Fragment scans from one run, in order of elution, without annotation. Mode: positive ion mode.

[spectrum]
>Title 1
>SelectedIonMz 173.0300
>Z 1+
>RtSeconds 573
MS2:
97.0076/2%
99.0033/12%
104.0086/2%
122.0193/64%
123.0231/2%
132.0036/21%
145.0354/2%
150.0143/100%
151.0182/3%
173.0303/4%

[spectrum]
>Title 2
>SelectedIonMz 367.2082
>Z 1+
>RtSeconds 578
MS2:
87.0265/1%
197.2017/14%
198.2049/1%
281.2581/26%
282.2608/6%
309.1222/1%
352.1824/4%
353.1871/1%
360.6976/1%
367.2064/100%

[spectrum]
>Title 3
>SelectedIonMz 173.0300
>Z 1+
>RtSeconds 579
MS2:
97.0075/2%
99.0033/12%
104.0086/2%
122.0192/61%
123.0228/2%
132.0036/20%
145.0354/2%
150.0143/100%
151.0182/4%
173.0301/4%

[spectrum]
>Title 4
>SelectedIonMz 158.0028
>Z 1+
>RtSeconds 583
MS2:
78.9972/9%
90.9767/13%
97.0077/39%
102.0914/11%
106.9920/40%
117.9595/3%
125.0026/100%
128.9506/2%
146.9613/2%
148.0185/4%

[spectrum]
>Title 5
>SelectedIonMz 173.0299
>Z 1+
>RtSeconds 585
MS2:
97.0076/2%
99.0033/11%
104.0083/2%
122.0192/63%
123.0231/2%
132.0036/22%
145.0352/2%
150.0142/100%
151.0178/4%
173.0301/4%

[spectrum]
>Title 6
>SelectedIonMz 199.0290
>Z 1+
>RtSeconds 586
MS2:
90.9767/6%
97.0077/18%
100.0757/5%
106.9920/47%
125.0025/100%
128.9507/11%
146.9614/7%
158.0029/49%
158.1540/8%
176.0134/27%

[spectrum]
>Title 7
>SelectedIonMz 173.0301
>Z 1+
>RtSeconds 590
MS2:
80.9927/2%
97.0077/2%
99.0033/12%
104.0086/2%
122.0193/64%
132.0036/22%
145.0354/2%
150.0143/100%
151.0179/4%
173.0302/3%

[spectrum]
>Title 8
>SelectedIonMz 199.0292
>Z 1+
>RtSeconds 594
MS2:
90.9767/8%
97.0076/16%
100.0756/7%
106.9920/49%
125.0026/100%
128.9507/11%
146.9612/9%
158.0031/51%
158.1541/10%
176.0134/28%

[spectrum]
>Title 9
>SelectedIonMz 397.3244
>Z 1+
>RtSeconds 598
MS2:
95.0852/3%
145.0425/3%
216.9894/2%
219.9035/2%
357.1480/10%
357.2026/2%
379.3140/100%
379.3622/3%
380.3161/45%
397.3247/28%

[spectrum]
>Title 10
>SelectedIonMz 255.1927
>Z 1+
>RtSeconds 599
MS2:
255.1375/5%
255.1931/100%
255.2794/2%

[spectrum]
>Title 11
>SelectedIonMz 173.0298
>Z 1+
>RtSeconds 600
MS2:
97.0076/2%
99.0033/11%
100.1120/2%
122.0193/61%
123.0225/2%
132.0036/22%
145.0349/2%
150.0143/100%
151.0181/4%
173.0301/4%

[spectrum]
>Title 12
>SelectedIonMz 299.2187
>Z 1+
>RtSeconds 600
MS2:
81.0700/1%
86.0965/45%
100.0759/1%
109.1012/1%
127.1120/1%
132.1018/5%
156.1383/1%
282.2787/11%
283.2823/3%
299.2188/100%

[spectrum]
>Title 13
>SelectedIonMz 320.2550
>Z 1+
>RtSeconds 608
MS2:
95.0858/1%
105.0703/1%
109.1012/1%
119.0854/1%
184.8890/20%
191.1435/1%
219.1394/1%
252.8759/1%
280.2663/1%
320.2558/100%

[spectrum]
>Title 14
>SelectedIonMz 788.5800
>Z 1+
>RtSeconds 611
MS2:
87.0441/5%
97.0649/23%
99.0803/5%
115.0755/100%
117.0910/61%
175.1326/24%
233.1740/5%
447.3478/4%
606.1431/4%
744.9379/4%

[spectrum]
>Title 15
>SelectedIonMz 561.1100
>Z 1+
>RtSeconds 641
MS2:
87.0440/4%
89.0597/4%
133.0861/2%
234.1924/2%
278.2189/3%
357.1472/100%
358.1506/27%
425.1351/19%
426.1388/6%
561.1105/9%

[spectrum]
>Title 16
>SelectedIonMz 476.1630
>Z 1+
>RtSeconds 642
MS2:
150.0889/10%
192.0993/29%
250.1412/55%
251.1447/8%
318.2402/93%
319.2439/27%
334.2348/25%
348.2510/49%
349.2553/14%
476.1633/100%

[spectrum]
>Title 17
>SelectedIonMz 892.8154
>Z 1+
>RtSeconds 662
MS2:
79.8785/1%
122.9457/1%
176.1974/1%
181.0653/1%
555.4864/40%
556.4911/14%
892.8205/100%

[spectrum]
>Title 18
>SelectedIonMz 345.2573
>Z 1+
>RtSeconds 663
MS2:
90.9768/3%
100.0759/14%
109.1015/2%
156.1384/100%
157.1421/12%
172.1156/4%
174.9337/2%
259.2390/2%
305.2454/7%
327.8129/2%

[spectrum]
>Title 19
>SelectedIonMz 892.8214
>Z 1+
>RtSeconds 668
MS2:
159.8421/1%
160.1194/1%
247.8680/1%
355.9232/1%
406.0052/1%
495.7469/1%
555.4859/51%
556.4888/17%
556.5678/1%
892.8205/100%

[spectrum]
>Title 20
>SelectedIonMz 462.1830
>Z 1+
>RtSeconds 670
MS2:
90.9767/28%
158.9642/19%
226.9520/7%
280.2629/12%
312.2892/21%
313.2919/6%
320.2556/74%
321.2585/20%
334.2713/100%
335.2749/31%

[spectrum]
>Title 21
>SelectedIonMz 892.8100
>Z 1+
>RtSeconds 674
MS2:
90.9769/1%
148.8315/1%
374.9648/1%
539.2413/1%
555.4860/49%
556.4882/19%
600.2830/1%
688.4390/1%
737.7809/1%
892.8204/100%

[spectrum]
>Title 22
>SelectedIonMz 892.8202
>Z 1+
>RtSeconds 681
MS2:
90.9766/1%
226.9534/1%
371.1634/2%
466.7141/1%
539.2407/3%
555.4860/47%
556.4894/17%
695.0397/1%
892.8205/100%

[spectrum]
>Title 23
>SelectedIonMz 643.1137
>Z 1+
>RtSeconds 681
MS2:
87.0442/6%
90.9766/10%
158.9641/6%
218.9197/3%
226.9513/4%
371.1626/100%
372.1656/26%
439.1496/30%
440.1512/7%
507.1363/4%

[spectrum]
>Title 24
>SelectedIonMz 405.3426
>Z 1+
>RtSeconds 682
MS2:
90.9765/5%
129.1525/4%
135.0026/4%
184.8890/14%
360.3241/9%
405.3427/100%

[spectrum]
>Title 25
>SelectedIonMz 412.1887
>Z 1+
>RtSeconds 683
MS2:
107.9666/2%
345.2369/1%
371.1628/100%
372.1660/30%
389.1736/1%
412.1905/1%

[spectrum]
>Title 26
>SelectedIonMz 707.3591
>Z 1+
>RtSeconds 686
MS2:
90.9767/3%
108.0484/2%
265.9660/3%
353.1429/2%
371.1635/3%
411.0897/2%
495.2689/2%
587.4128/16%
594.6025/3%
707.3596/100%

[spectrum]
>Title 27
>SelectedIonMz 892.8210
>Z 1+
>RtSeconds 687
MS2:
539.2426/13%
555.4857/48%
556.4896/16%
892.8204/100%

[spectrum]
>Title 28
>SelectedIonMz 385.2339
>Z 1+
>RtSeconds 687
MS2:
87.0838/4%
90.9767/5%
91.9278/5%
107.9669/24%
109.1012/4%
140.0909/4%
181.9497/18%
193.2419/4%
324.3255/24%
385.2371/100%

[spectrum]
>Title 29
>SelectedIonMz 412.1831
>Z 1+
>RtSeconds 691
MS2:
90.9765/4%
107.9668/3%
116.0528/13%
117.0563/3%
118.0486/8%
172.1154/13%
173.1189/8%
174.1105/8%
371.1629/100%
372.1665/25%

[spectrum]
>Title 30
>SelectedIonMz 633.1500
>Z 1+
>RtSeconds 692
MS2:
90.9767/9%
91.0573/1%
107.9671/1%
158.9643/6%
226.9516/16%
358.0701/1%
371.1625/10%
372.1679/3%
439.1494/3%
633.1503/100%

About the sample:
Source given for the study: environmental samples
MS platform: Q Exactive
Preparation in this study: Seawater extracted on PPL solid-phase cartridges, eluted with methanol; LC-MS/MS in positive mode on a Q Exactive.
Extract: PPL solid-phase extraction
Material: seawater dissolved organic matter
Method: positive mode
Dataset: Marine DOM Hawaii K-Bay Survey
MassIVE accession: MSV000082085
